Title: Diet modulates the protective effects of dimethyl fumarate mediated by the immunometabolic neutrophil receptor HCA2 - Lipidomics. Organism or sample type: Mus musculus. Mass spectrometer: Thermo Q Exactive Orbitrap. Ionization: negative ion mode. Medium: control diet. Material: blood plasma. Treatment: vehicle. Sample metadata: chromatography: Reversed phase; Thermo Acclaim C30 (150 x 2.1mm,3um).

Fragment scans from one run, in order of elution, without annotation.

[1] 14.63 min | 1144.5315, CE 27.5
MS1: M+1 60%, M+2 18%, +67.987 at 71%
m/z (Th)	abundance
91.976	100
112.987	62
128.128	20
239.726	15
327.233	52
384.902	16
494.367	22
804.590	54

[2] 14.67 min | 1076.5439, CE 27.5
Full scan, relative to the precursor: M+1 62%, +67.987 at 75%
m/z (Th)	abundance
84.977	27
91.973	95
112.987	91
127.003	26
156.170	25
326.215	32
327.234	83
804.591	100
982.170	39

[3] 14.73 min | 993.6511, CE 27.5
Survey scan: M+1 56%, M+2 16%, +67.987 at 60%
m/z (Th)	abundance
91.977	7
112.987	100
180.975	5
797.656	17

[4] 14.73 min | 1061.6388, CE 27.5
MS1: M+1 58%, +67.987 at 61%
m/z (Th)	abundance
91.974	10
112.987	100
180.974	7

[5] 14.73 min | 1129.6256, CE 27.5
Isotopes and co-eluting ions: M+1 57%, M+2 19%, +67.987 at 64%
m/z (Th)	abundance
91.977	22
112.987	100
180.974	14
248.960	17
509.508	5
1014.183	5

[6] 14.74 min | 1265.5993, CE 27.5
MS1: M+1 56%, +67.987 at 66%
m/z (Th)	abundance
91.976	91
112.987	100
180.974	26
198.809	14
220.027	12
224.056	12
248.961	28
462.005	13

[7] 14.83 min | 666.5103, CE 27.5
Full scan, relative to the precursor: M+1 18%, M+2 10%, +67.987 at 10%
m/z (Th)	abundance
56.985	10
65.092	9
78.959	25
91.977	43
152.997	38
174.174	11
241.218	100
288.293	39
328.370	11
377.208	18
389.340	13

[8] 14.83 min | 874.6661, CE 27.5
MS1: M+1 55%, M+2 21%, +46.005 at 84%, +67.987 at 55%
m/z (Th)	abundance
61.988	100
91.976	38
122.125	10
168.044	12
182.935	9
336.261	11
797.656	15

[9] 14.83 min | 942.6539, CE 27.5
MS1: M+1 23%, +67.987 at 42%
m/z (Th)	abundance
72.879	17
91.976	100
129.977	36
194.215	22
678.305	21
902.242	25

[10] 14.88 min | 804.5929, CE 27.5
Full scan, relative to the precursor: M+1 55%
m/z (Th)	abundance
65.888	16
84.931	15
91.978	38
153.033	17
191.937	19
281.249	40
327.233	32
329.249	100
494.361	25
670.516	20

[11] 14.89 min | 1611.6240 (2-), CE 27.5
m/z (Th)	abundance
272.287	12
281.249	27
306.084	26
730.576	29
797.652	93
798.656	41
1032.411	15
1482.919	87
1483.914	100
1484.906	36
2477.232	22
2601.462	20

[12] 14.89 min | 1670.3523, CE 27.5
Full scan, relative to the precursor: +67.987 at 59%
m/z (Th)	abundance
168.044	13
797.655	100
798.658	87

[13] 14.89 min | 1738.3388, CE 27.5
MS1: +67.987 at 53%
m/z (Th)	abundance
161.799	4
168.043	5
177.570	5
182.982	5
425.505	5
757.518	7
797.652	100
798.659	66

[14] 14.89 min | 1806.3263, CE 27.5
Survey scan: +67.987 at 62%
m/z (Th)	abundance
131.157	5
131.894	5
135.398	5
146.230	6
168.044	7
196.544	6
318.974	8
555.365	9
608.399	9
797.658	100
798.656	46
985.940	10
1040.041	10
1083.033	9
1104.229	13

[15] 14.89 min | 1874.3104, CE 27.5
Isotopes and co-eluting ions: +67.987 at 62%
m/z (Th)	abundance
156.861	15
167.920	17
287.505	21
450.679	30
461.807	23
797.656	100
894.248	31

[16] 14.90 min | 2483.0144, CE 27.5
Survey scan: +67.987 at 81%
m/z (Th)	abundance
211.111	8
329.392	8
461.433	8
477.557	10
596.688	9
797.657	100
798.653	16
841.277	9
853.719	9
1097.660	12
1810.699	13

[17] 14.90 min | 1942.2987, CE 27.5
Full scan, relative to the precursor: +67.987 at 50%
m/z (Th)	abundance
174.767	52
180.975	56
211.150	68
214.315	56
247.196	58
248.960	57
278.706	65
331.403	54
338.973	65
344.298	53
351.056	53
357.691	65
360.527	61
385.635	67
413.218	60
416.858	64
797.658	100
858.329	71

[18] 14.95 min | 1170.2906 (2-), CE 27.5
m/z (Th)	abundance
162.039	46
165.361	54
196.882	54
223.177	66
236.000	60
262.585	79
280.392	62
395.046	67
1022.040	90
1826.931	100

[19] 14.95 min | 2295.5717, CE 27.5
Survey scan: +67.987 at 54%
m/z (Th)	abundance
213.274	20
278.748	26
306.084	67
313.924	22
385.799	27
425.034	25
426.651	29
440.803	32
1037.638	36
1370.037	35
1482.902	100
1483.914	57

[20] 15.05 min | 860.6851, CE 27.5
m/z (Th)	abundance
91.975	13
168.045	14
281.249	5
283.265	37
309.280	100
508.339	4
799.658	5
800.664	37

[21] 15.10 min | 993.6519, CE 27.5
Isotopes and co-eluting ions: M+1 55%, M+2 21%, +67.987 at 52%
m/z (Th)	abundance
75.979	5
91.974	21
112.987	100
216.899	5
234.899	5
364.974	6
667.360	6
797.652	20
808.220	7

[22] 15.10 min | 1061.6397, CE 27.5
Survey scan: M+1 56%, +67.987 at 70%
m/z (Th)	abundance
75.926	7
91.976	50
112.987	100
250.716	10
258.043	9
454.856	9
556.819	8
631.284	9
1054.535	10

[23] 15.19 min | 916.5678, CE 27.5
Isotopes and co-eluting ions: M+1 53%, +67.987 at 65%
m/z (Th)	abundance
66.933	5
91.974	25
112.987	9
133.085	6
145.074	5
259.242	6
303.233	100
338.367	7
381.966	6
428.132	6
494.362	9
756.375	8
780.592	32

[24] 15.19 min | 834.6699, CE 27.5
m/z (Th)	abundance
91.977	11
168.044	9
283.264	100
774.649	24

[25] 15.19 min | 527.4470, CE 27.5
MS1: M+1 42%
m/z (Th)	abundance
71.102	1
91.973	5
91.980	3
136.972	1
277.024	1
466.521	1
527.447	100

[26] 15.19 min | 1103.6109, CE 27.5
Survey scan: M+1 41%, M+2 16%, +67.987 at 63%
m/z (Th)	abundance
91.973	27
112.987	100
116.921	6
180.974	17
211.005	6
221.156	27
236.107	36
237.109	9
248.960	16
293.176	15
1030.909	7

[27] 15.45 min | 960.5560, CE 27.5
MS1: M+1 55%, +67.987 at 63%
m/z (Th)	abundance
91.972	24
91.978	45
112.987	18
246.910	12
265.112	13
279.234	100
311.746	13
372.968	11
378.125	12
436.754	13
596.172	14
756.595	49

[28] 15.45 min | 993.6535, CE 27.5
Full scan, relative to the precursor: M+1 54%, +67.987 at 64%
m/z (Th)	abundance
91.972	12
91.978	18
112.987	100
474.769	6
797.658	18
839.009	8
976.490	8

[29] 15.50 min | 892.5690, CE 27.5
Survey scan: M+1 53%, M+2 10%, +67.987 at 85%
m/z (Th)	abundance
91.977	47
146.862	11
279.233	100
756.589	18

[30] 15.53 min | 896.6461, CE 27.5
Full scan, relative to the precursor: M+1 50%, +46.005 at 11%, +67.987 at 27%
m/z (Th)	abundance
91.975	100
98.965	19
112.987	66
279.233	23
305.249	32
308.786	19
395.843	19
587.909	20

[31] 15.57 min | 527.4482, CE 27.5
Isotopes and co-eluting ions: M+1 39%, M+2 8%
m/z (Th)	abundance
527.282	1
527.447	100
527.579	1
527.613	1

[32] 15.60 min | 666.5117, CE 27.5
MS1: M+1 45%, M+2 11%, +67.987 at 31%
m/z (Th)	abundance
60.064	11
78.959	26
91.972	27
91.977	30
152.997	61
160.052	11
241.218	100
288.293	57
294.186	13
395.219	23
445.018	14
639.825	12

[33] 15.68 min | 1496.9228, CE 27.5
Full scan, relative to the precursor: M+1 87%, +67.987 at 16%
m/z (Th)	abundance
109.114	22
306.083	100
407.797	23
1175.839	32
1189.827	28
1496.909	74

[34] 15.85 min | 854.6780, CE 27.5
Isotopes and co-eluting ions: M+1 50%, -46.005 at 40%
m/z (Th)	abundance
75.966	47
89.025	94
91.973	100
91.979	93
101.026	78
147.968	49
165.143	54
224.247	50
303.232	64
493.359	59
646.615	63
820.575	69

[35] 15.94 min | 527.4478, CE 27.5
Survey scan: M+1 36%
m/z (Th)	abundance
61.089	4
91.973	7
91.978	9
201.784	6
246.017	5
406.739	6
527.446	100

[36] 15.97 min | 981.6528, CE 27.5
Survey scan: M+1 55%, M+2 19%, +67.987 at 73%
m/z (Th)	abundance
91.973	8
112.987	100
180.974	4
785.657	18

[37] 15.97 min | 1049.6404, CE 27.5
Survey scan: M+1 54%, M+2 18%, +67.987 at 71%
m/z (Th)	abundance
91.976	12
112.987	100
180.974	13
785.656	5

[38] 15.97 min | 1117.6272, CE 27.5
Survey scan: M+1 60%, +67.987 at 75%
m/z (Th)	abundance
91.973	14
112.987	100
180.974	18
248.961	14

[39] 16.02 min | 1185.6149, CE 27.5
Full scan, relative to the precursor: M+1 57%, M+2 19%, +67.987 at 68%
m/z (Th)	abundance
91.977	31
112.987	100
164.203	5
180.974	16
248.961	23
249.024	5
323.759	7
439.472	7

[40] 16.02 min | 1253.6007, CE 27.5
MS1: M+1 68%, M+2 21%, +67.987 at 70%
m/z (Th)	abundance
91.977	26
97.052	5
112.987	100
126.087	8
170.092	7
180.974	25
248.962	39
248.985	10
249.798	7
399.431	7
425.890	7
431.090	6
472.727	7
498.812	7
595.583	7
800.508	8

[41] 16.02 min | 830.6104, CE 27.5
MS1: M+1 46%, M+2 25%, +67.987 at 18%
m/z (Th)	abundance
91.978	76
197.950	24
279.233	100
283.241	36
327.233	96
520.376	30
593.134	25
733.483	26
787.989	26

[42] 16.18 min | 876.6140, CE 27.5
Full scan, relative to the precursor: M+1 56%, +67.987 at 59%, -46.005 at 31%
m/z (Th)	abundance
91.973	17
91.979	13
112.132	6
331.264	100
365.163	7
404.779	7
494.359	16
739.993	7
808.627	11
812.380	8

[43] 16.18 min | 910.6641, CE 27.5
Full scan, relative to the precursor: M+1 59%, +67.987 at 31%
m/z (Th)	abundance
80.964	18
91.974	100
97.886	24
112.987	77
164.118	21
267.844	28
371.686	22
403.118	22

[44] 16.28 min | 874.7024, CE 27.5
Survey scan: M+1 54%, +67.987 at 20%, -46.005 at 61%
m/z (Th)	abundance
71.014	62
89.025	96
91.977	100
101.026	80
113.026	33
119.036	66
238.868	27
422.403	57
450.518	25
561.469	26
666.646	78
722.307	32

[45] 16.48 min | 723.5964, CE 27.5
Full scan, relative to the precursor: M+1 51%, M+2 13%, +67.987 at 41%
m/z (Th)	abundance
91.978	19
95.026	7
96.915	7
283.265	12
457.333	100
462.666	7
584.075	8
586.684	8
709.508	9
723.594	14

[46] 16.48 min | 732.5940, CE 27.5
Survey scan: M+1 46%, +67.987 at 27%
m/z (Th)	abundance
91.973	16
91.979	9
252.226	5
255.233	100
274.981	5
460.972	5
494.365	10
499.340	5

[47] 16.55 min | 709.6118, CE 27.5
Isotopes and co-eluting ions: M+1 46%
m/z (Th)	abundance
61.988	100
91.975	23
142.989	5
200.898	7
322.259	5
325.269	6
686.225	8

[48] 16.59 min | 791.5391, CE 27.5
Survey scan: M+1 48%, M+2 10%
m/z (Th)	abundance
75.889	21
78.054	25
91.977	100
135.857	26
400.146	31

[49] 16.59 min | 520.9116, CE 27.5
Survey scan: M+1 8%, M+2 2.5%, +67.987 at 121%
m/z (Th)	abundance
81.003	46
91.977	100
95.921	42
112.987	82
396.169	55
402.279	44

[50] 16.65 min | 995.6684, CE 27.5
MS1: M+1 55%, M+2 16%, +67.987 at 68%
m/z (Th)	abundance
91.977	12
112.987	100
180.974	5
799.669	12

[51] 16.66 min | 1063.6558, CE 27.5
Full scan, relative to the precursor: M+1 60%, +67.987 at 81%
m/z (Th)	abundance
91.973	13
112.987	100
180.975	10
799.675	5
828.536	5
1030.588	4

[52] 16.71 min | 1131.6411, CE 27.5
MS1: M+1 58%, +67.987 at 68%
m/z (Th)	abundance
91.973	10
91.979	6
112.987	100
180.974	15
248.960	16

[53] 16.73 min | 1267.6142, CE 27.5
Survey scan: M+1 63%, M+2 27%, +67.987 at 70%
m/z (Th)	abundance
91.975	36
112.987	100
150.182	4
166.919	5
180.974	21
248.961	36
269.280	5
316.950	7
452.011	6
533.864	6
782.766	5
812.133	5
832.255	6

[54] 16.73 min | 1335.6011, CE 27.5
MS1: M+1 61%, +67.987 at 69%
m/z (Th)	abundance
112.987	100
139.114	9
180.975	27
248.961	58
316.949	20
320.683	11
487.522	12

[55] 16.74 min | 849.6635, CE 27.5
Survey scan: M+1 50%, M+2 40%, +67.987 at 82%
m/z (Th)	abundance
91.977	47
104.922	8
168.045	37
174.839	9
256.759	10
289.791	12
725.832	10
799.672	100
813.032	10

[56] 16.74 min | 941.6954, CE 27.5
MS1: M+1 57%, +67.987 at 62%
m/z (Th)	abundance
91.974	58
112.932	13
127.003	100
153.849	17
186.796	14
408.489	16
579.699	16
799.672	18

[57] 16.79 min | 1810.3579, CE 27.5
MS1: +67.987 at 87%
m/z (Th)	abundance
191.583	22
371.293	29
525.789	30
737.609	39
799.670	100
800.690	47
965.309	36

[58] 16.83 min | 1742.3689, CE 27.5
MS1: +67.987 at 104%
m/z (Th)	abundance
121.471	23
148.524	28
149.877	25
154.691	23
177.917	24
179.697	27
194.210	30
230.629	33
315.258	36
328.625	38
351.174	40
366.142	39
477.846	39
799.667	100
800.674	63
1051.068	44
1450.010	49

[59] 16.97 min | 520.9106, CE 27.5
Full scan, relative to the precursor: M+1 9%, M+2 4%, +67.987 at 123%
m/z (Th)	abundance
73.093	41
91.972	78
91.978	100
96.905	37
108.117	41
112.987	95
133.057	45
283.177	43
289.138	56
484.816	47
501.392	47

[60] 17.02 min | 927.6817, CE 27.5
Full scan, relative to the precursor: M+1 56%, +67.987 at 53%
m/z (Th)	abundance
91.976	23
112.987	100
293.322	4
452.928	5
799.676	13
852.411	5

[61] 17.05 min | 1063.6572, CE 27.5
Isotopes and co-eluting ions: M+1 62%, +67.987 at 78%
m/z (Th)	abundance
91.975	50
112.987	100
225.107	10
299.025	9
468.861	9
738.290	10

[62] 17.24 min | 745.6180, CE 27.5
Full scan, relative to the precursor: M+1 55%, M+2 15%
m/z (Th)	abundance
82.850	5
91.975	1
745.615	100

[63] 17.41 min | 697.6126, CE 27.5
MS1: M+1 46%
m/z (Th)	abundance
61.988	100
62.285	9
77.482	9
91.973	23
91.979	18
107.292	10

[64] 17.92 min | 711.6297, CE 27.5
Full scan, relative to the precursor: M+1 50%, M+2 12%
m/z (Th)	abundance
61.988	100
91.976	20
125.866	5
350.371	6
442.357	6

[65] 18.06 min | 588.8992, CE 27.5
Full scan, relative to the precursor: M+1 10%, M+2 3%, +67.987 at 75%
m/z (Th)	abundance
83.015	27
91.976	100
112.988	63
265.228	31
281.172	27

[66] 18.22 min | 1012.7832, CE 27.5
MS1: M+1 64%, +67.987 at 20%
m/z (Th)	abundance
91.975	68
152.090	13
174.875	14
243.289	16
283.244	65
327.233	100
376.982	14
702.541	22
750.971	14
796.487	14
806.407	15
887.895	15
1012.773	30

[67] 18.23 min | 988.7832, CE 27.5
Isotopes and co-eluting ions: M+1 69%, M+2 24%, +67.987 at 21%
m/z (Th)	abundance
75.040	7
91.975	44
212.949	9
237.728	8
268.075	8
331.265	100
336.291	9
362.828	9
988.776	19

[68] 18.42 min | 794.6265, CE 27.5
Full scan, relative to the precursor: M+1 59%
m/z (Th)	abundance
91.973	10
91.979	7
219.067	22
227.154	4
369.066	4
450.736	4
764.574	16
765.391	5
779.598	100
794.628	8

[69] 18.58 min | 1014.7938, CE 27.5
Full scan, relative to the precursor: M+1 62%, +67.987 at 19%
m/z (Th)	abundance
77.110	17
91.974	100
154.028	23
159.994	20
240.012	20
303.233	85
329.249	30
740.826	28
850.116	22
879.680	23

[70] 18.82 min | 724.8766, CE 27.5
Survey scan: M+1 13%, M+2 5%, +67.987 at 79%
m/z (Th)	abundance
91.972	77
91.978	87
112.987	100
248.960	50
306.048	46
546.348	44
723.356	48

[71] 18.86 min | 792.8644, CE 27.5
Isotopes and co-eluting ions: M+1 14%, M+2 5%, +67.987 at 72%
m/z (Th)	abundance
78.886	22
91.976	100
112.988	64
130.853	21
148.894	29
209.805	23
248.962	62
423.925	29
483.424	26

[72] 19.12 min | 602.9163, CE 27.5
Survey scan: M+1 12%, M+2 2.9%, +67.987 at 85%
m/z (Th)	abundance
91.975	100
92.028	40
112.987	84
242.253	52
270.833	44
483.464	52

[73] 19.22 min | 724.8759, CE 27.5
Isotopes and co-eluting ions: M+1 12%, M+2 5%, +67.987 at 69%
m/z (Th)	abundance
56.001	27
56.970	28
91.973	100
112.987	99
163.903	32
248.961	74
286.083	35
377.327	41

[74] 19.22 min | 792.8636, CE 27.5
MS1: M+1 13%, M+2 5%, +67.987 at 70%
m/z (Th)	abundance
91.973	100
112.987	70
180.974	57
184.125	35
200.958	40
248.962	98
283.806	35
534.247	37
